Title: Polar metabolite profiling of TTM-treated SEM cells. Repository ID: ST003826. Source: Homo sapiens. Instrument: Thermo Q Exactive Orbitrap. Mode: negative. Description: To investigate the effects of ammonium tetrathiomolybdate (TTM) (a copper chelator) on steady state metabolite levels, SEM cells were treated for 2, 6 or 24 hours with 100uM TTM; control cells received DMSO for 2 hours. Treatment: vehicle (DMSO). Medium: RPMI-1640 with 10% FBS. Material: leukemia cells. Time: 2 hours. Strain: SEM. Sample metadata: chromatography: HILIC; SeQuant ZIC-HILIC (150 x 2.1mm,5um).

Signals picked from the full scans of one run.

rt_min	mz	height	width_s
5.52	625.949	2.0e6	56
5.52	117.019	1.3e6	17
5.52	100.040	9.7e5	54
5.52	395.044	5.9e5	7
5.52	82.030	5.8e5	17
5.54	338.957	3.1e6	20
5.54	145.014	1.9e6	26
5.56	307.003	1.4e6	9
5.56	306.970	1.3e6	8
5.56	395.022	1.3e6	7
5.56	472.942	6.7e5	6
5.58	101.024	2.6e6	15
5.58	823.913	1.2e6	20
5.58	143.107	9.3e5	22
5.58	213.981	9.0e5	13
5.60	292.964	2.7e6	26
5.60	321.063	2.3e6	9
5.60	229.083	1.1e6	6
5.61	138.989	1.0e6	7
5.61	197.981	9.3e5	10
5.65	177.040	1.1e6	14
5.65	149.045	1.0e6	22
5.65	258.092	7.1e5	15
5.67	154.014	1.9e6	44
5.67	261.973	9.8e5	23
5.67	814.921	9.0e5	8
5.67	287.040	8.5e5	18
5.67	199.990	7.1e5	10
5.69	243.989	9.8e5	55
5.71	228.007	9.1e5	23
5.75	257.999	1.9e6	13
5.77	112.987	1.0e6	14
5.79	790.970	1.5e6	13
5.79	256.973	1.4e6	12
5.79	201.020	1.0e6	35
5.81	257.963	1.8e6	14
5.81	813.924	1.6e6	59
5.81	154.993	9.7e5	15
5.81	394.877	9.4e5	15
5.81	78.905	7.5e5	22
5.83	307.003	1.6e6	18
5.83	429.935	1.3e6	15
5.83	124.986	1.1e6	13
5.83	88.106	1.1e6	8
5.84	123.986	9.5e5	18
5.84	234.984	5.9e5	9
5.86	189.991	1.3e6	18
5.88	395.007	3.1e6	46
5.88	261.989	9.9e5	29
5.88	94.996	6.6e5	32
5.92	124.994	3.2e6	52
5.92	277.989	2.4e6	26
5.92	135.030	7.0e5	14
5.94	88.106	9.8e5	36
5.94	139.023	8.9e5	6
5.96	399.960	8.1e5	10
5.98	228.978	1.3e6	26
6.00	394.758	1.8e6	62
6.00	138.988	9.2e5	21
6.00	154.057	8.2e5	17
6.00	217.020	7.4e5	7
6.00	244.007	7.0e5	8
6.00	230.994	6.3e5	10
6.04	795.937	2.1e6	43
6.04	310.977	1.0e6	28
6.04	189.991	7.6e5	10
6.06	201.088	2.0e6	18
6.06	257.999	1.2e6	15
6.06	152.984	8.4e5	14
6.07	154.996	1.3e6	21
6.09	791.014	1.7e6	46
6.09	269.031	7.9e5	6
6.09	126.986	7.8e5	9
6.11	153.993	1.5e6	20
6.11	156.995	6.6e5	9
6.13	87.996	2.7e6	58
6.13	814.919	1.3e6	44
6.13	199.990	6.8e5	12
6.15	416.946	2.7e6	55
6.15	201.001	7.3e5	14
6.15	78.905	5.5e5	13
6.17	306.970	2.1e6	14
6.17	307.003	2.1e6	32
6.17	395.052	1.3e6	24
6.17	201.020	7.3e5	21
6.17	98.993	7.0e5	31
6.19	394.749	1.5e6	20
6.21	154.003	1.0e6	8
6.23	394.915	1.7e6	24
6.23	156.001	1.1e6	23
6.25	394.907	1.1e6	10
6.27	157.061	2.0e6	15
6.27	396.933	1.8e6	73
6.27	494.889	1.0e6	22
6.31	139.051	1.7e6	20
6.31	139.023	6.1e5	8
6.32	157.123	1.6e6	131
6.34	126.986	7.6e5	15
6.34	201.001	5.2e5	6
6.36	151.980	2.4e6	13
6.36	153.999	2.0e6	20
6.36	394.892	9.5e5	12
6.36	152.984	7.9e5	27
6.36	156.995	6.5e5	20
6.36	166.014	5.7e5	76
6.36	219.175	5.1e5	6
6.38	276.016	2.6e6	23
6.38	128.035	2.3e6	16
6.38	154.003	9.3e5	6
6.38	761.969	8.8e5	18
6.38	84.332	4.3e5	14
6.42	472.942	7.3e5	8
6.42	828.894	7.3e5	18
6.42	394.762	6.2e5	8
6.44	277.008	8.7e5	30
6.44	366.970	6.3e5	9
6.46	115.076	1.3e6	76
6.46	307.003	1.1e6	9
6.46	217.020	1.0e6	25
6.46	319.003	5.5e5	16
6.48	143.107	1.3e6	60
6.48	316.040	8.0e5	21
6.48	394.752	7.9e5	18
6.50	119.035	2.1e6	5
6.50	689.026	1.7e6	20
6.50	129.038	1.3e6	12
6.50	395.014	1.3e6	16
6.50	537.008	1.0e6	14
6.50	108.003	4.7e5	12
6.50	586.991	4.3e5	9
6.52	568.982	1.7e6	14
6.52	659.014	1.7e6	13
6.52	302.060	5.7e5	14
6.52	332.062	5.0e5	9
6.52	112.012	3.4e5	13
6.54	159.030	1.3e6	28
6.54	171.004	4.4e5	16
6.56	147.030	2.8e6	15
6.56	121.029	2.8e6	69
6.56	290.056	9.8e5	13
6.56	129.092	7.0e5	74
6.56	123.008	4.8e5	55
6.57	287.040	3.5e6	22
6.57	273.061	1.1e6	15
6.57	206.067	6.0e5	27
6.57	272.077	5.9e5	45
6.57	276.072	4.2e5	5
6.57	154.051	3.4e5	44
6.57	345.063	3.1e5	13
6.59	291.052	3.5e6	14
6.59	435.058	3.4e6	9
6.59	301.056	3.4e6	16
6.59	391.069	2.0e6	12
6.59	241.020	1.7e6	8
6.59	334.046	1.2e6	5
6.59	507.079	9.2e5	17
6.59	731.035	5.5e5	12
6.59	203.056	5.5e5	13
6.59	315.035	5.1e5	10
6.59	129.055	4.9e5	53
6.59	364.056	4.7e5	12
6.59	242.066	4.4e5	12
6.59	395.038	3.9e5	12
6.59	395.181	3.6e5	10
6.59	270.042	3.3e5	9
6.59	277.975	3.1e5	8
6.61	120.999	2.0e6	16
6.61	155.009	1.5e6	18
6.61	313.056	1.3e6	14
6.61	215.056	1.3e6	14
6.61	150.002	1.1e6	8
6.61	394.914	7.4e5	8
6.61	197.030	6.0e5	9
6.61	111.020	5.2e5	21
6.61	199.170	5.2e5	55
6.61	175.061	4.8e5	13
6.61	124.988	3.3e5	10
6.61	195.029	2.8e5	10
6.63	146.046	3.1e6	12
6.63	230.010	2.6e6	13
6.63	465.068	1.6e6	15
6.63	259.045	1.4e6	23
6.63	108.045	1.4e6	13
6.63	167.004	9.5e5	9
6.63	127.003	9.5e5	33
6.63	421.078	8.3e5	15
6.63	87.045	7.9e5	70
6.63	276.044	5.2e5	8
6.63	403.068	5.1e5	17
6.63	671.014	4.8e5	10
6.63	390.074	4.8e5	10
6.63	219.014	4.6e5	14
6.63	137.035	4.5e5	22
6.63	782.946	4.3e5	12
6.63	495.079	4.1e5	9
6.63	220.082	3.9e5	14
6.65	321.063	2.5e6	10
6.65	365.052	2.1e6	14
6.65	139.999	2.1e6	9
6.65	247.062	2.1e6	7
